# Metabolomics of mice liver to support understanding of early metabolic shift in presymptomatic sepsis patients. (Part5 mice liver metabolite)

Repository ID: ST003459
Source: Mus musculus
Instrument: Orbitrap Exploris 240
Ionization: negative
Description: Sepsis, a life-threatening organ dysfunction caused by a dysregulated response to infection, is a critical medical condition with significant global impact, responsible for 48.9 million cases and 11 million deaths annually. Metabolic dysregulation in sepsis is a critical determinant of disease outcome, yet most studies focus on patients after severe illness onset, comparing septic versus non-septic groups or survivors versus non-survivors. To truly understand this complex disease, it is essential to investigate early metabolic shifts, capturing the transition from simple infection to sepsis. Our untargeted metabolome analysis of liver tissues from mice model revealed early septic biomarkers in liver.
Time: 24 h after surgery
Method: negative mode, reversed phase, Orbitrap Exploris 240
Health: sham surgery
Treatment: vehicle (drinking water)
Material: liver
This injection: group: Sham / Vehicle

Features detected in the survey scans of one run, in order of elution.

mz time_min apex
511.828 8.34 6.2e4
165.933 8.34 4.7e4
519.778 8.34 3.5e4
158.908 8.35 2.1e5
119.908 8.35 1.9e5
143.935 8.35 1.8e5
233.930 8.35 1.6e5
252.916 8.35 1.6e5
133.907 8.35 1.6e5
238.937 8.35 1.6e5
228.846 8.35 1.4e5
129.867 8.35 1.4e5
91.912 8.35 1.4e5
214.867 8.35 1.2e5
240.872 8.35 1.2e5
293.885 8.35 1.2e5
230.843 8.35 1.2e5
223.901 8.35 9.7e4
338.874 8.35 7.7e4
175.961 8.35 5.7e4
446.161 8.35 4.3e4
171.886 8.35 4.3e4
174.926 8.35 4.3e4
158.939 8.35 3.8e4
186.934 8.35 3.7e4
165.844 8.35 3.7e4
669.749 8.35 3.6e4
474.193 8.35 3.4e4
197.902 8.36 5.1e4
289.895 8.36 4.3e4
242.887 8.38 6.9e4
622.707 8.38 6.7e4
102.933 8.38 6.6e4
474.781 8.38 4.5e4
672.780 8.38 3.9e4
544.818 8.38 3.9e4
297.925 8.38 3.8e4
157.899 8.39 2.1e5
243.890 8.39 1.7e5
161.894 8.39 5.1e4
610.810 8.39 4.4e4
602.765 8.39 3.3e4
179.903 8.39 3.3e4
792.690 8.40 9.3e4
266.896 8.40 4.6e4
171.879 8.40 4.2e4
130.984 8.40 3.5e4
88.933 8.41 5.3e4
437.222 8.41 5.1e4
187.889 8.41 4.1e4
143.932 8.41 3.7e4
125.899 8.42 7.3e4
194.924 8.42 5.7e4
508.874 8.42 4.8e4
406.862 8.42 3.7e4
328.213 8.43 1.9e5
93.909 8.43 4.9e4
390.872 8.43 4.3e4
171.947 8.43 4.3e4
87.925 8.43 3.7e4
147.947 8.43 3.5e4
485.069 8.44 4.8e4
238.858 8.44 4.6e4
573.788 8.44 3.6e4
164.896 8.44 3.3e4
182.897 8.45 2.0e5
185.845 8.45 1.5e5
271.893 8.45 9.1e4
164.836 8.45 6.4e4
375.843 8.45 6.4e4
178.911 8.45 5.7e4
294.953 8.45 4.9e4
738.767 8.45 4.3e4
793.690 8.45 4.0e4
617.768 8.45 3.4e4
456.861 8.46 1.6e5
299.234 8.47 1.0e5
176.909 8.47 8.8e4
297.827 8.47 7.6e4
440.886 8.47 6.8e4
660.824 8.47 5.1e4
190.888 8.47 5.0e4
302.912 8.49 5.8e4
372.901 8.49 4.4e4
327.906 8.49 3.9e4
188.888 8.49 3.5e4
790.695 8.49 3.4e4
219.951 8.50 9.6e4
233.861 8.50 8.4e4
387.287 8.50 5.9e4
310.857 8.50 5.5e4
496.790 8.50 3.5e4
398.887 8.50 3.3e4
598.779 8.50 3.3e4
333.136 8.51 1.9e5
350.125 8.51 1.4e5
401.123 8.51 9.8e4
615.040 8.51 7.2e4
670.779 8.51 7.0e4
479.066 8.51 5.0e4
294.880 8.51 4.7e4
146.884 8.51 3.2e4
245.887 8.52 7.1e4
170.910 8.52 7.1e4
237.931 8.52 5.4e4
205.883 8.52 4.6e4
349.903 8.52 4.3e4
288.936 8.52 3.9e4
159.887 8.52 3.6e4
159.897 8.53 1.4e5
114.918 8.53 1.2e5
122.894 8.53 1.0e5
223.901 8.53 9.9e4
226.900 8.53 8.3e4
216.864 8.53 7.7e4
134.895 8.53 7.6e4
193.857 8.53 6.9e4
235.858 8.53 6.6e4
184.856 8.53 6.2e4
241.914 8.53 4.6e4
212.921 8.53 4.3e4
183.856 8.53 3.9e4
147.947 8.53 3.5e4
147.935 8.53 3.4e4
123.878 8.54 9.0e4
525.808 8.54 6.7e4
406.847 8.54 6.5e4
191.860 8.54 5.8e4
163.978 8.54 4.2e4
159.008 8.54 3.6e4
270.971 8.54 3.6e4
589.761 8.55 6.4e4
443.083 8.55 5.6e4
263.866 8.55 5.1e4
747.692 8.55 4.6e4
647.046 8.55 3.7e4
556.720 8.55 3.5e4
690.750 8.55 3.4e4
121.923 8.55 3.3e4
544.819 8.55 3.2e4
365.140 8.56 1.4e5
433.128 8.56 5.9e4
526.851 8.56 5.1e4
309.153 8.56 4.4e4
579.059 8.56 4.3e4
187.889 8.56 3.4e4
247.902 8.57 8.4e4
466.816 8.57 7.7e4
102.934 8.57 7.7e4
511.071 8.57 4.6e4
320.834 8.57 3.6e4
221.843 8.57 3.4e4
279.905 8.58 1.9e5
178.978 8.59 1.7e5
229.874 8.59 9.7e4
281.902 8.59 6.8e4
548.798 8.59 5.3e4
497.850 8.59 4.8e4
160.893 8.59 4.7e4
106.944 8.59 3.9e4
318.872 8.59 3.6e4
214.880 8.59 3.5e4
132.923 8.61 7.9e4
200.859 8.61 7.4e4
523.774 8.61 5.9e4
439.888 8.61 5.3e4
158.939 8.61 4.7e4
325.906 8.61 4.1e4
464.803 8.61 4.1e4
256.867 8.61 3.9e4
227.901 8.61 3.8e4
302.874 8.61 3.7e4
226.892 8.62 1.6e5
303.913 8.62 1.3e5
216.883 8.62 8.2e4
233.155 8.62 7.1e4
318.798 8.62 5.1e4
103.920 8.62 4.4e4
343.893 8.62 3.4e4
347.841 8.62 3.3e4
209.834 8.63 7.9e4
174.908 8.63 6.5e4
327.831 8.63 5.2e4
219.845 8.63 5.0e4
436.132 8.63 4.0e4
678.796 8.63 3.9e4
209.919 8.63 3.8e4
477.778 8.63 3.5e4
156.895 8.63 3.4e4
163.847 8.64 9.9e4
162.893 8.64 5.4e4
222.901 8.64 4.8e4
604.792 8.64 4.1e4
223.901 8.65 9.1e4
173.909 8.65 6.7e4
327.906 8.65 3.9e4
102.934 8.66 7.2e4
601.762 8.66 6.6e4
342.854 8.66 3.9e4
161.850 8.67 1.1e5
